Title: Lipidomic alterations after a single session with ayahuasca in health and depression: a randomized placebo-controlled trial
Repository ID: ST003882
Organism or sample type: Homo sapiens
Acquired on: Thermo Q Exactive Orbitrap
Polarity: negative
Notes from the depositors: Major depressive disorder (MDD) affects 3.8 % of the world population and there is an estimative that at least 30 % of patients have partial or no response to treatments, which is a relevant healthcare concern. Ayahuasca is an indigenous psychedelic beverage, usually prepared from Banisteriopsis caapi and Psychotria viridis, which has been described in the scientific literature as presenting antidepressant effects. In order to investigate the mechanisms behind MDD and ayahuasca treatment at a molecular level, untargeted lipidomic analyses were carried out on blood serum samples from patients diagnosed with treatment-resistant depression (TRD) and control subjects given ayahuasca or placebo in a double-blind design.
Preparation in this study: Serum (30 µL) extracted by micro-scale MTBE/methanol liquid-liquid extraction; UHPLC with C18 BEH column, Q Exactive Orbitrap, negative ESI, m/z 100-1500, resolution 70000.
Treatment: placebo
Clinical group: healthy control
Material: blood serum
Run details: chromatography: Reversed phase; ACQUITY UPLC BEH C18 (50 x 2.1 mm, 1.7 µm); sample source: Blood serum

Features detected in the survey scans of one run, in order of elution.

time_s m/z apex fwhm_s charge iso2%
330 282.9713 1.8e5 8 - -
330 227.1654 1.7e5 16 - -
330 510.3284 1.4e5 8 - -
330 217.1083 1.3e5 9 - -
330 369.3014 1.2e5 12 - -
330 394.9813 1.1e5 35 - -
330 201.0769 1.0e5 28 - -
330 298.2473 8.2e4 4 - -
331 134.8653 2.1e5 14 - -
331 467.2863 2.0e5 103 - -
331 442.9800 1.2e5 21 - -
331 391.3160 8.4e4 15 - -
331 241.1809 9.1e4 37 - -
331 257.1031 8.3e4 34 - -
332 141.0112 2.7e5 4 - -
332 316.9249 1.1e5 17 - -
333 216.9890 1.4e5 125 - -
333 253.1446 8.2e4 18 - -
333 275.0267 8.0e4 14 - -
334 121.9441 3.3e5 117 - -
334 140.9863 1.0e5 32 - -
334 276.9314 9.0e4 10 - -
335 352.9489 8.3e4 20 - -
336 564.3308 1.4e5 8 - -
336 178.9632 8.8e4 20 - -
336 661.3525 8.5e4 8 - -
336 141.0114 2.5e5 11 - -
336 188.8977 1.7e5 111 - -
336 223.7983 8.3e4 15 - -
337 346.8787 3.0e5 116 - -
337 141.0625 1.2e5 15 - -
337 176.9810 8.7e4 13 - -
337 554.3013 8.6e4 6 - -
338 660.3497 2.5e5 9 - -
338 148.9701 2.3e5 114 - -
338 125.8993 9.7e4 8 - -
338 327.2542 8.8e4 20 - -
338 216.9157 8.6e4 5 - -
339 172.1061 7.9e4 12 - -
339 216.9184 1.4e5 20 - -
339 146.9599 1.2e5 12 - -
339 140.9731 1.1e5 19 - -
340 371.8684 1.1e5 61 - -
340 393.9049 1.1e5 30 - -
341 146.9721 1.3e5 17 - -
342 204.0264 9.6e4 15 - -
343 415.3068 1.7e5 7 - -
343 149.0607 9.0e4 15 - -
344 492.2469 7.9e4 33 - -
344 229.0447 7.6e4 16 - -
345 216.9200 1.0e5 5 - -
346 360.1929 1.3e5 5 - -
347 385.9707 1.2e5 18 - -
348 141.0114 2.5e5 25 - -
348 387.2028 8.8e4 94 - -
348 301.0777 8.4e4 20 - -
349 159.1026 1.2e5 34 - -
349 255.9607 9.5e4 29 - -
349 397.3687 9.5e4 4 - -
349 194.9281 8.4e4 49 - -
349 125.0432 8.1e4 49 - -
350 391.3157 8.8e4 4 - -
350 523.2570 1.4e5 5 - -
350 421.2992 1.4e5 7 - -
350 457.2296 1.1e5 5 - -
350 425.2761 9.1e4 5 - -
350 183.0048 7.9e4 15 - -
351 689.5581 1.5e5 8 - -
351 236.9532 1.2e5 90 - -
351 345.1555 8.5e4 27 - -
352 334.8968 2.1e5 113 - -
352 219.9992 1.0e5 35 - -
352 358.9507 9.2e4 9 - -
352 447.2707 8.1e4 6 - -
352 599.2421 7.6e4 4 - -
353 217.0171 1.2e5 29 - -
353 453.2892 1.2e5 21 - -
353 217.0868 1.2e5 12 - -
353 169.0170 8.9e4 38 - -
353 690.5605 8.9e4 7 - -
353 224.0233 8.0e4 42 - -
355 285.2074 1.0e5 20 - -
356 433.9552 9.7e4 28 - -
356 213.0155 7.7e4 10 - -
356 229.1080 7.7e4 23 - -
357 197.9632 1.4e5 72 - -
357 131.0615 8.9e4 81 - -
358 165.0409 9.1e4 55 - -
358 223.7984 7.6e4 27 - -
358 373.8977 1.7e5 115 - -
358 176.9811 7.9e4 59 - -
358 407.2654 7.6e4 14 - -
359 415.3067 3.4e5 9 - -
359 141.0116 2.5e5 22 - -
359 465.2729 1.0e5 4 - -
359 396.9828 9.8e4 65 - -
361 189.0074 7.8e4 11 - -
361 146.9714 1.2e5 18 - -
361 125.9003 1.1e5 11 - -
361 416.3100 9.4e4 10 - -
361 372.8661 9.0e4 5 - -
362 248.0800 8.9e4 9 - -
362 230.0282 8.4e4 31 - -
363 274.9622 9.5e4 32 - -
364 336.9521 8.4e4 23 - -
364 619.3006 8.3e4 5 - -
364 249.1499 8.1e4 22 - -
364 412.9505 9.2e4 91 - -
365 348.8758 1.5e5 62 - -
365 547.3113 1.1e5 9 - -
367 309.2800 3.5e5 8 1 -
367 480.3093 1.5e5 7 - -
367 140.9722 1.2e5 24 - -
368 216.9158 1.0e5 5 - -
369 186.1137 1.2e5 9 - -
369 217.0860 1.0e5 10 - -
370 146.9598 1.1e5 24 - -
370 361.1870 8.4e4 21 - -
370 141.0114 2.5e5 21 - -
370 217.0172 1.3e5 83 - -
370 251.1483 8.8e4 9 - -
372 209.9691 4.0e5 113 - -
372 140.9129 9.6e4 53 - -
372 122.0329 9.2e4 61 - -
372 604.3625 1.7e5 7 - -
372 146.9721 1.1e5 7 - -
373 465.3421 1.5e5 7 - -
373 816.5759 9.3e4 23 - -
373 406.9363 7.6e4 17 - -
374 301.0777 9.3e4 10 - -
375 838.5613 2.0e5 54 - -
375 216.9180 1.4e5 54 - -
375 316.9250 8.1e4 21 - -
375 415.2340 7.8e4 30 - -
375 356.9772 7.6e4 19 - -
375 364.8892 4.4e5 115 - -
375 378.9851 8.3e4 27 - -
377 391.9083 4.8e5 114 - -
377 178.9632 9.1e4 74 - -
378 146.9719 1.1e5 9 - -
378 435.8611 8.9e4 24 - -
378 229.0447 8.4e4 30 - -
378 125.9001 9.2e4 18 - -
378 344.9990 9.0e4 28 - -
379 355.9780 3.5e5 115 - -
379 389.1821 7.6e4 39 - -
380 366.8860 2.1e5 108 - -
380 283.1917 9.4e4 18 - -
381 142.9098 7.7e4 9 - -
381 233.9787 8.4e4 70 - -
382 141.0116 2.2e5 9 - -
384 315.9274 2.6e5 152 - -
384 172.1061 7.7e4 24 - -
385 465.3422 1.5e5 13 - -
385 336.8939 1.1e5 51 - -
385 318.0370 8.9e4 16 - -
385 531.2836 8.8e4 4 - -
385 225.1134 8.8e4 60 - -
386 614.9845 8.9e4 72 - -
387 141.0629 8.8e4 7 - -
387 301.1657 8.1e4 31 - -
387 347.8784 7.7e4 11 - -
387 223.7984 9.8e4 41 - -
389 274.9622 9.7e4 36 - -
389 243.1602 8.5e4 27 - -
391 449.2043 1.5e5 7 - -
391 146.9717 1.1e5 7 - -
391 229.1444 8.4e4 55 - -
391 139.0231 7.8e4 55 - -
392 365.8888 1.1e5 117 - -
392 125.0432 9.1e4 47 - -
393 146.9598 1.1e5 24 - -
393 839.5635 9.5e4 73 - -
393 237.9506 8.7e4 109 - -
394 141.0115 2.7e5 14 - -
394 221.9995 1.0e5 91 - -
394 522.2392 8.3e4 27 - -
395 216.9857 8.1e4 15 - -
395 580.3626 1.6e5 10 1 -
397 136.8631 9.2e4 116 - -
398 217.1082 7.7e4 16 - -
398 149.0607 8.2e4 23 - -
399 217.0859 9.8e4 5 - -
399 255.1240 8.5e4 54 - -
400 433.9555 9.3e4 82 - -
401 311.2957 1.9e5 7 - -
401 364.9282 8.4e4 34 - -
401 361.1871 7.6e4 24 - -
401 209.0045 8.2e4 41 - -
401 378.0586 7.6e4 7 - -
402 213.1136 8.5e4 52 - -
402 406.9363 7.7e4 29 - -
402 358.9509 7.6e4 16 - -
403 289.9088 1.1e5 153 - -
403 194.9281 7.6e4 27 - -
403 141.0116 2.6e5 18 - -
403 270.8987 1.1e5 47 - -
403 301.0108 1.0e5 73 - -
403 140.9863 8.4e4 81 - -
403 259.1190 8.0e4 44 - -
